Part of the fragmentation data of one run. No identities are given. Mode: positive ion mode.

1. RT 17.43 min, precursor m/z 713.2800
283.2694: 36
311.3687: 48
329.1588: 32
347.0706: 27
349.9790: 25
430.1097: 88
431.3532: 100
456.9225: 31
461.5493: 27
479.6979: 35
572.3768: 24
622.1422: 28
623.3771: 30
651.3179: 26
653.0855: 32
655.6254: 54
656.4874: 25
667.7697: 33
669.6558: 32
671.0005: 27
680.2333: 36
686.4542: 27
687.3502: 34
691.2054: 28
693.4042: 27
694.4076: 70
695.5118: 77
696.3751: 34
699.2708: 35

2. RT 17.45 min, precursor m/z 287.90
90.9344: 8
113.1127: 11
127.1270: 8
139.0418: 20
143.1374: 14
144.1152: 10
147.1340: 29
153.0941: 23
155.1243: 30
169.1475: 8
169.9346: 21
174.9320: 72
175.9198: 18
184.0923: 23
186.9876: 7
199.1265: 15
205.1084: 17
217.1128: 24
226.8927: 19
228.1214: 47
229.1635: 74
232.9930: 9
241.2722: 35
243.2222: 46
244.2374: 33
245.2608: 18
251.0541: 14
253.1782: 31
255.1444: 32
257.3054: 11
260.2413: 23
269.3383: 100
270.0840: 29
271.3142: 51
273.2857: 12
274.2065: 22

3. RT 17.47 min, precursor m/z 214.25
71.0365: 3
81.0106: 7
87.0254: 5
97.0615: 9
98.9015: 7
101.0022: 3
107.0346: 14
111.0650: 17
121.1216: 7
122.1661: 3
125.0443: 3
126.0524: 7
131.0387: 5
137.0600: 9
138.0011: 4
140.1420: 7
141.0298: 25
143.0698: 4
149.1197: 4
153.1762: 11
155.2022: 4
156.1968: 3
158.0751: 100
159.1624: 8
167.1225: 7
169.1359: 3
171.2107: 5
172.1453: 5
173.0392: 4
179.0168: 7
180.0822: 3
182.2179: 4
185.0724: 10
195.2146: 81
197.1946: 41
199.9948: 3

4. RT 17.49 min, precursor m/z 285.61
102.0826: 15
109.0856: 16
110.8542: 33
124.9783: 31
127.0388: 13
141.1518: 17
145.1696: 17
146.9675: 22
148.0382: 23
154.1663: 17
155.0334: 49
159.1747: 45
160.0797: 67
163.0515: 18
174.9871: 50
179.1088: 13
187.0948: 15
202.0892: 12
223.0560: 96
226.8607: 12
228.1154: 24
229.1751: 48
234.2620: 15
235.2339: 12
237.0744: 9
239.1699: 58
240.1646: 58
241.1966: 9
243.1622: 48
251.9304: 15
252.8871: 33
253.8351: 12
254.8758: 19
267.1309: 100
268.0646: 70
268.9861: 34

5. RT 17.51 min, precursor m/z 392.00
148.9603: 100
167.1137: 21
186.0445: 7
191.0378: 7
207.0760: 10
217.0675: 7
219.1149: 9
241.2917: 7
243.9321: 16
246.0839: 11
249.7336: 10
260.0422: 19
260.9280: 28
264.1022: 28
265.1502: 37
266.1981: 66
275.9706: 11
277.1030: 8
279.1990: 41
280.1476: 9
301.3738: 11
306.2197: 16
318.1218: 7
322.8971: 17
331.2459: 17
332.0622: 13
333.2331: 43
334.1907: 19
347.3065: 10
348.6893: 9
349.3088: 9
352.2579: 9
359.0925: 9
360.0152: 14
373.1752: 22
374.2885: 30

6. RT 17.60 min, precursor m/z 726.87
305.1489: 6
308.2203: 6
352.0752: 4
370.2979: 3
373.2617: 11
430.3320: 8
433.3438: 6
477.1187: 7
509.3707: 8
555.2865: 7
563.3881: 3
602.4081: 6
607.2799: 5
609.3846: 7
610.6006: 3
623.3248: 23
624.3042: 4
637.2354: 5
641.4353: 3
653.2084: 44
654.2716: 4
655.2966: 16
656.2933: 3
666.4210: 8
667.7084: 6
668.8550: 4
681.1832: 5
682.3087: 4
683.5842: 3
693.6757: 7
697.0651: 3
699.3264: 100
700.3647: 10
707.5131: 9
708.6005: 5
709.5729: 4

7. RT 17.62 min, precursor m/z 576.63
214.0052: 12
231.2341: 17
293.2700: 12
385.3132: 24
388.2749: 12
399.1621: 12
455.4352: 30
463.9678: 15
468.2180: 12
471.4511: 26
485.5166: 23
486.5362: 19
487.5487: 34
489.0554: 18
491.9360: 14
502.1041: 59
503.2183: 16
504.4088: 12
507.8653: 17
511.5210: 26
515.1292: 64
517.3059: 100
518.1281: 16
519.1774: 46
520.2186: 19
529.2765: 33
530.3859: 43
531.3376: 36
532.3025: 13
533.2203: 34
543.5127: 58
544.2367: 31
545.5173: 26
557.4924: 77
558.4146: 84
560.4248: 14

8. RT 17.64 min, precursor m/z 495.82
213.1567: 10
263.2320: 4
293.0956: 4
294.2899: 4
305.1364: 12
326.0137: 5
337.2523: 4
338.3501: 8
339.1089: 12
352.1664: 4
353.3472: 13
354.3499: 17
374.6918: 5
383.2220: 27
384.2324: 9
417.0722: 6
421.3991: 5
425.0356: 5
432.2625: 7
433.2563: 5
435.3323: 11
437.4412: 10
439.2296: 100
440.2717: 26
449.1020: 9
450.2733: 5
451.2041: 9
452.1632: 8
459.5565: 4
463.4172: 15
467.3626: 6
476.6754: 5
477.4735: 12
478.3011: 31
479.3954: 15
483.8276: 6

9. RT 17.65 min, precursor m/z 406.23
140.8324: 18
149.0938: 11
203.1638: 12
221.1582: 13
235.2573: 18
246.2060: 14
261.0768: 23
280.2536: 19
281.2612: 13
287.2211: 14
293.3019: 59
294.2183: 40
294.9726: 13
303.3142: 13
318.2740: 17
319.1583: 20
321.1739: 30
345.2413: 41
346.1776: 14
347.3198: 100
348.2629: 23
349.3169: 56
360.2917: 33
361.4236: 19
362.3211: 18
363.3065: 14
365.2801: 34
373.3346: 29
375.3543: 41
377.1133: 16
378.1206: 31
379.2694: 13
387.4363: 45
388.4755: 25
389.2816: 92
390.7313: 14

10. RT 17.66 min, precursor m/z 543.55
215.2438: 12
283.2914: 16
373.1939: 10
374.2747: 13
396.1100: 10
401.2931: 18
419.1819: 29
429.9709: 13
431.1349: 14
440.2688: 15
442.2299: 15
454.2615: 12
456.1564: 10
457.5032: 11
470.2074: 36
472.3780: 16
481.3635: 11
483.3092: 56
484.3124: 39
485.3305: 39
486.3803: 13
496.2416: 12
497.2476: 24
498.3404: 13
499.4611: 12
500.4210: 13
510.4028: 26
511.3242: 23
514.2345: 20
515.2614: 16
516.2057: 100
517.2476: 25
524.3298: 20
525.4413: 58
526.4472: 16
534.2944: 10

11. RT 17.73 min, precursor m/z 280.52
120.9007: 3
145.0724: 3
148.9524: 22
149.9830: 21
151.1501: 3
167.1460: 4
195.0209: 2
198.0748: 4
204.9537: 36
205.9412: 100
207.0526: 4
209.9062: 2
211.2272: 3
224.0718: 5
245.2031: 6
248.8620: 4
261.9427: 3
263.1377: 20
265.0146: 25

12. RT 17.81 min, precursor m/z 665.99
299.2148: 10
305.2577: 8
306.2364: 8
383.2533: 17
384.1119: 10
386.1081: 22
389.3067: 11
413.1759: 17
414.2591: 15
415.2486: 13
451.9779: 12
545.3873: 10
546.3480: 10
551.3790: 11
552.3956: 39
553.3450: 16
580.2285: 13
591.4672: 9
607.6078: 30
608.3575: 100
609.4564: 31
618.3654: 9
619.6705: 10
629.0049: 10
633.3495: 14
634.4089: 13
636.3569: 21
637.3452: 21
638.4025: 18
646.4221: 8
647.3751: 51
648.4045: 31

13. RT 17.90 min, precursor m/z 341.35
124.0088: 14
132.9827: 15
160.1771: 6
176.1940: 12
181.9933: 10
183.1439: 6
193.1337: 7
197.1871: 21
208.2144: 8
213.1508: 28
217.8702: 9
229.2435: 28
229.9672: 14
241.2400: 21
254.3164: 12
267.0153: 12
268.0239: 13
274.0444: 8
278.7894: 7
280.3272: 20
280.9469: 16
282.1934: 14
285.2410: 7
294.2142: 26
295.1646: 16
296.1890: 60
300.3088: 6
306.3033: 6
308.2666: 8
309.8545: 35
312.2256: 29
313.1384: 24
314.0618: 11
323.1773: 100
324.1885: 15
325.1160: 21

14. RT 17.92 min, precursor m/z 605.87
309.2663: 25
342.2465: 24
349.0657: 21
419.2444: 22
433.3418: 30
434.2483: 20
437.3719: 100
447.3358: 29
449.5305: 32
469.1977: 20
484.8840: 22
488.7260: 25
493.3359: 46
501.4848: 23
505.3386: 22
516.5699: 26
517.5734: 30
530.4008: 21
531.3630: 31
532.3893: 21
544.4316: 38
545.4321: 46
546.4494: 29
547.3689: 71
559.5343: 35
560.7664: 25
561.6360: 41
562.4111: 46
563.3807: 26
572.8224: 45
573.5736: 36
576.4045: 35
577.3489: 53
586.6731: 60
587.5116: 81
588.4686: 25

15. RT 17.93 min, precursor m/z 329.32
148.0512: 65
183.1862: 7
187.0237: 12
191.1528: 6
201.2453: 9
205.0370: 29
211.0942: 10
212.1399: 9
214.9807: 7
216.1148: 22
230.1221: 13
234.0683: 6
236.8029: 10
239.1414: 9
255.1335: 14
260.2712: 8
261.1875: 25
268.2784: 98
269.1640: 15
270.0770: 9
271.1505: 18
272.1617: 18
272.8479: 9
281.1849: 43
283.2633: 17
284.2181: 13
285.1265: 12
292.0881: 6
293.1956: 6
296.2805: 26
297.3538: 13
302.2119: 6
310.0419: 8
311.2608: 21
313.2477: 100
315.1372: 6

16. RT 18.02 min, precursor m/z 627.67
283.2984: 17
343.2146: 43
344.1887: 34
345.2491: 85
365.3681: 18
386.2593: 17
387.4037: 22
454.4737: 22
485.3517: 66
486.4301: 16
494.0376: 21
494.9349: 17
501.2162: 22
515.2402: 18
537.4222: 21
542.0531: 19
543.2839: 23
567.4059: 25
568.3463: 17
569.3308: 48
570.4163: 23
581.4965: 21
582.3427: 53
583.5510: 30
590.9445: 22
594.3663: 27
595.3489: 42
596.3812: 25
598.7317: 17
599.3865: 30
600.1920: 22
608.4298: 42
609.4043: 100
610.6885: 22
611.8191: 24
615.9929: 18

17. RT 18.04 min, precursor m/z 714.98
305.3667: 28
308.2921: 100
311.3245: 50
347.1466: 27
365.2330: 29
389.2389: 59
430.2175: 30
431.2236: 90
432.2098: 45
433.2296: 35
531.3631: 33
545.3002: 25
573.1974: 30
574.3428: 41
601.2131: 25
602.3437: 68
623.2808: 25
625.4047: 40
629.3554: 28
630.2711: 29
653.6874: 42
654.5011: 25
655.5457: 77
656.6986: 43
657.5408: 45
668.5974: 29
669.6875: 47
670.7115: 39
671.6025: 38
679.3073: 48
681.4138: 30
683.5527: 70
685.0699: 37
695.4865: 57
696.4637: 57
697.5305: 87

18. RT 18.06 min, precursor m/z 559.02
265.2862: 3
272.3166: 3
274.2921: 4
276.1086: 5
305.1786: 4
306.3132: 9
320.3399: 41
321.2856: 10
360.2892: 5
376.4086: 3
387.3098: 100
388.3381: 10
389.1727: 5
417.4070: 3
429.0708: 3
433.3672: 27
434.3640: 8
440.3593: 3
466.2302: 3
468.3119: 3
471.2646: 4
484.1908: 4
486.3324: 14
495.3303: 8
501.4279: 5
512.3165: 32
513.4084: 9
529.1010: 3
530.3577: 63
531.4238: 24
532.3619: 3
540.3693: 16
541.3035: 10
542.3701: 3
543.8292: 6
546.8193: 3

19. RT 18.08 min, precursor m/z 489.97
205.0885: 3
207.1277: 12
293.0612: 5
294.3033: 5
305.1353: 52
306.1905: 44
307.2534: 100
343.2147: 5
347.3384: 3
348.1333: 16
349.2041: 4
360.2753: 3
373.1166: 4
377.1732: 3
378.2151: 6
383.4005: 3
415.3107: 8
427.3015: 6
429.3860: 11
430.4164: 5
431.2769: 17
432.3822: 9
433.2791: 10
443.2605: 6
444.2242: 3
445.2041: 7
446.2271: 8
450.7880: 3
454.2184: 3
457.3503: 7
458.2980: 6
461.4680: 4
462.3499: 5
471.2986: 15
472.2910: 25
473.3780: 8

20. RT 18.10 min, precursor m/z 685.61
283.3135: 54
341.0741: 45
342.2059: 22
354.9516: 26
364.9182: 22
400.2676: 23
401.2578: 28
402.1850: 28
403.1177: 31
428.9676: 78
443.8744: 25
445.5128: 29
446.3029: 26
513.3506: 30
559.2622: 47
560.3409: 25
573.2363: 27
578.5439: 25
625.4347: 62
626.4442: 23
627.6620: 71
628.6067: 43
637.7372: 25
638.4783: 33
639.4596: 30
641.5460: 30
653.5892: 26
656.4059: 90
666.5244: 59
667.4817: 100
668.6006: 37
669.5470: 27

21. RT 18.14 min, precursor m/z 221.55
69.0885: 2
70.0765: 6
72.9176: 3
76.9930: 7
85.8865: 3
88.9818: 17
98.0706: 6
111.0948: 7
124.0358: 4
125.8770: 6
130.0661: 8
137.0512: 6
143.1568: 3
147.0950: 5
147.9455: 2
153.9937: 2
161.1534: 29
162.1368: 2
163.0068: 13
164.9931: 35
175.0855: 18
176.0884: 6
177.0892: 25
179.9517: 2
183.2075: 8
193.1301: 100
194.1026: 9
194.9907: 5
199.1518: 3
200.1379: 12
203.2002: 24
204.2280: 15
206.9628: 20
208.9620: 4

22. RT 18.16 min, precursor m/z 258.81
84.8902: 11
96.0806: 13
111.0878: 8
129.1047: 21
134.1694: 7
148.0268: 20
149.1233: 22
149.8705: 8
151.1407: 8
159.0329: 10
165.0057: 7
166.9925: 9
169.1811: 12
175.1358: 95
181.1214: 42
183.0365: 10
185.0776: 18
187.0761: 17
188.0720: 12
191.1769: 15
199.2140: 57
200.2158: 38
201.1890: 14
201.8305: 9
204.1541: 18
213.1255: 25
214.1983: 11
216.1238: 25
226.1392: 33
227.1099: 100
229.1017: 16
231.2688: 24
240.0543: 9
241.1598: 89
242.2538: 29
243.2571: 28

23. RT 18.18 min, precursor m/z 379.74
190.9043: 9
206.1012: 8
207.2283: 8
209.0768: 17
223.1069: 12
226.8336: 21
235.0893: 8
244.9793: 9
249.2181: 7
251.1570: 11
255.2252: 8
264.1788: 12
290.2130: 9
291.1946: 8
293.6866: 8
298.1505: 8
307.3277: 7
309.1314: 7
317.3408: 14
318.3675: 14
319.2270: 24
320.3057: 23
321.2175: 52
331.0580: 10
333.1918: 60
334.1124: 30
335.1260: 29
336.1108: 8
337.2395: 40
343.8828: 12
347.0793: 47
348.1959: 28
352.3452: 24
361.3400: 100
362.3897: 15
366.1806: 16

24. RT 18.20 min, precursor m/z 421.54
146.9196: 17
203.1237: 7
221.1791: 11
249.1681: 7
277.1974: 8
278.9933: 7
293.2862: 12
294.1315: 21
294.9462: 30
302.0922: 9
302.7584: 11
307.3430: 9
318.2433: 46
319.1591: 9
321.2768: 100
322.3436: 15
333.2313: 13
345.1843: 12
346.2556: 40
347.3355: 8
349.3583: 10
360.7227: 9
361.3915: 18
362.3497: 17
363.3169: 53
364.3759: 6
374.3865: 8
375.3292: 14
377.4037: 12
388.3492: 14
389.3950: 35
392.0047: 27
393.3014: 15
402.4283: 7
403.3694: 35
404.2805: 11

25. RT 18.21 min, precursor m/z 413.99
170.9703: 8
189.0365: 10
294.2927: 19
295.1998: 18
301.2171: 100
302.1975: 17
303.2015: 3
322.9899: 8
365.1976: 13
367.2796: 2
381.3284: 3
385.1122: 2
386.2167: 3
395.3060: 2
397.0563: 29

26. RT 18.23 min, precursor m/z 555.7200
305.2370: 7
413.3609: 4
430.2307: 5
431.3556: 2
451.1852: 12
452.2932: 3
465.2266: 3
483.2472: 4
499.2844: 3
522.2851: 2
527.1671: 100
528.2877: 26
529.2860: 3
537.3269: 3
538.4214: 2

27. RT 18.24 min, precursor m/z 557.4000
274.0226: 4
287.1467: 5
305.2246: 4
306.2955: 4
318.1478: 4
320.2076: 29
321.2184: 6
333.2944: 8
359.3503: 4
371.1934: 7
373.2801: 3
387.2192: 94
415.3671: 4
431.2262: 4
433.4117: 17
440.3413: 4
452.2561: 9
453.3435: 3
458.4016: 3
466.1020: 6
471.4373: 3
484.1490: 9
486.3998: 18
500.2386: 4
502.3315: 6
512.2372: 36
513.2900: 5
525.2250: 3
527.2466: 7
528.2587: 88
529.3150: 17
530.3300: 100
538.4768: 3
539.3625: 6
540.2069: 4
541.2593: 3

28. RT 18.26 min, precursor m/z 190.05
60.0652: 4
84.0263: 10
84.8855: 4
86.0327: 5
104.0555: 3
115.9702: 2
117.9980: 4
120.0910: 5
123.1088: 2
126.1525: 8
129.9437: 25
132.9783: 10
142.9543: 3
144.0930: 100
145.1429: 19
147.1574: 23
147.9757: 3
158.0862: 5
161.1228: 19
162.1713: 12
171.1706: 5
172.1313: 66
173.0328: 33
175.1919: 3

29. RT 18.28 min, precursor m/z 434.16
149.1115: 2
195.2281: 12
248.0110: 3
261.1115: 3
262.1308: 17
263.2757: 4
294.0839: 21
302.7244: 7
304.2379: 5
305.2858: 3
308.3172: 9
309.2747: 2
315.1155: 3
320.3160: 7
321.2962: 3
346.3090: 3
347.3276: 2
359.2242: 15
360.1297: 3
361.3002: 8
373.4089: 4
375.4076: 7
376.3959: 4
377.2996: 7
378.3260: 3
387.2088: 21
388.1715: 9
389.1165: 4
401.3578: 4
402.3573: 3
405.1819: 100
406.3004: 35
407.2692: 4
415.4955: 7
416.1997: 8
417.2471: 4

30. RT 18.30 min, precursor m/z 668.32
305.2731: 41
336.1441: 9
378.1076: 11
385.2504: 100
386.2565: 16
389.1687: 24
390.2552: 9
393.4161: 9
412.3061: 8
423.4463: 8
428.7949: 12
541.9354: 10
543.6902: 13
544.3569: 38
547.2419: 8
555.2625: 8
557.5226: 9
565.5015: 8
569.2758: 17
579.4082: 8
589.4107: 12
597.2299: 19
607.1152: 21
609.6335: 11
611.4562: 11
615.4326: 8
623.5370: 12
635.3519: 14
636.0786: 15
637.0598: 11
641.1617: 59
642.3779: 8
649.4263: 9
650.3341: 10

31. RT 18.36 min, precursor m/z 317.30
135.0001: 17
143.0909: 20
145.1261: 13
150.0593: 15
168.9908: 25
169.8820: 36
188.1270: 24
191.1088: 54
214.0778: 16
228.1257: 43
229.0169: 19
238.9143: 47
241.2251: 35
246.1970: 30
248.9727: 20
251.1853: 18
255.0622: 15
256.3015: 27
257.1645: 14
259.1516: 25
269.2919: 15
270.3321: 45
270.9771: 32
273.2833: 73
274.2402: 35
276.1795: 19
285.1028: 17
286.1910: 41
286.9551: 37
288.1043: 48
290.1937: 54
296.2654: 18
298.1484: 48
299.1448: 100
300.1891: 39
309.6918: 20

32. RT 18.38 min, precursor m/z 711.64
283.3077: 55
413.3751: 33
427.2226: 52
428.3257: 65
429.3164: 100
430.1933: 34
432.9942: 31
541.2936: 33
562.8511: 38
569.5266: 42
621.0518: 52
622.2585: 40
623.2795: 34
625.2733: 55
647.4315: 31
650.3779: 59
651.3508: 54
652.4535: 46
653.4630: 45
654.6075: 33
655.3482: 34
665.2316: 65
666.4421: 50
667.3775: 39
668.4067: 33
675.0289: 63
678.3318: 69
679.5168: 70
680.4249: 43
682.3491: 49
683.4830: 37
692.6631: 69
693.5293: 89
694.4496: 45
699.7712: 39

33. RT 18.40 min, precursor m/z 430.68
305.2183: 5
311.2473: 11
312.2805: 3
326.2213: 13
327.3130: 3
340.1979: 4
358.1455: 4
402.1555: 100
403.1622: 17
412.0422: 7
413.2209: 3

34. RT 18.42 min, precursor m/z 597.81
277.0714: 18
278.1489: 6
346.0293: 10
347.1910: 5
359.1826: 7
407.3374: 5
408.1378: 25
409.3280: 28
410.3265: 7
434.1444: 5
435.2893: 100
436.3801: 22
444.9928: 5
453.3355: 15
471.1965: 6
472.1666: 16
473.3395: 5
485.2300: 6
490.4010: 5
507.9767: 5
509.2005: 18
510.3764: 6
523.2451: 5
534.0195: 69
538.0816: 7
539.1001: 6
551.1040: 14
552.3890: 18
553.3926: 7
554.3362: 5
564.7506: 7
565.5211: 10
569.4034: 12
570.4683: 5
579.4623: 53
580.2053: 66

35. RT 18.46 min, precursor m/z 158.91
82.0248: 4
89.0004: 17
97.9073: 3
101.1398: 2
102.0493: 6
112.0001: 6
125.9972: 15
130.1078: 100

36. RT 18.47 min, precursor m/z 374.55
228.1931: 87
233.2602: 74
234.9616: 16
248.2648: 12
250.1726: 91
261.0824: 18
262.1241: 20
264.2586: 16
270.3309: 10
279.3177: 12
281.3111: 16
285.1344: 19
295.2127: 100
296.2767: 14
301.1915: 12
302.2910: 13
313.2602: 26
314.2605: 16
315.1765: 28
316.2535: 23
317.3813: 28
326.3915: 73
329.3370: 25
330.2123: 14
331.9485: 14
335.0256: 20
336.1719: 20
340.1614: 14
341.2079: 27
344.4272: 13
345.2097: 24
347.2685: 18
351.1754: 13
355.2724: 34
356.3111: 83
357.2191: 39

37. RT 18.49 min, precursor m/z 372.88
294.2965: 100
295.3208: 4
302.1467: 3
302.9309: 17
333.2729: 14

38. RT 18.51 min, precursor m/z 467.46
168.0056: 60
186.1124: 24
261.1204: 50
273.3433: 15
298.2905: 32
303.2162: 18
305.1860: 15
326.6668: 66
330.3309: 17
331.2473: 18
334.9924: 24
336.9922: 16
341.2625: 23
343.4155: 27
355.1107: 31
378.2642: 27
382.4295: 17
383.2278: 26
389.2947: 61
394.3722: 44
396.1988: 24
406.4307: 51
407.4910: 40
408.3398: 50
409.0334: 23
422.4628: 43
423.3297: 26
434.3626: 61
435.2115: 31
436.1457: 53
438.0563: 39
448.3167: 35
449.4619: 80
450.3454: 100
451.2482: 16
458.8463: 19

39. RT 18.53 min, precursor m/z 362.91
154.1845: 13
191.1195: 40
205.2099: 25
207.8137: 11
215.9807: 11
221.1970: 29
227.9529: 12
243.2682: 14
244.2952: 23
261.1028: 46
261.9948: 13
273.1195: 16
277.0710: 10
280.3242: 20
282.2694: 21
290.2630: 12
301.3261: 16
301.9968: 34
303.0287: 39
304.1165: 26
305.2286: 100
306.1367: 13
310.8530: 21
316.1948: 29
317.2265: 42
318.1791: 11
319.2413: 22
320.2192: 11
325.9693: 23
330.1479: 29
331.2733: 26
333.2032: 26
334.2767: 80
335.2779: 10
344.2434: 87
345.2868: 79

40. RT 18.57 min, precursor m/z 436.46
149.0464: 8
163.1914: 9
177.0889: 5
201.2145: 3
258.8990: 3
264.0780: 6
265.1559: 4
294.3486: 100
295.2737: 48
296.1946: 4
302.8787: 12
317.3914: 4
330.3563: 3
353.2086: 2
381.3586: 3
387.6518: 6
417.3766: 5
418.7535: 22

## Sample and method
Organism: Mus musculus
MS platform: LTQ FT
Run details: material: motor pool tissue section
Project: mouse embryo tissue section nanoDESI data dependent collection
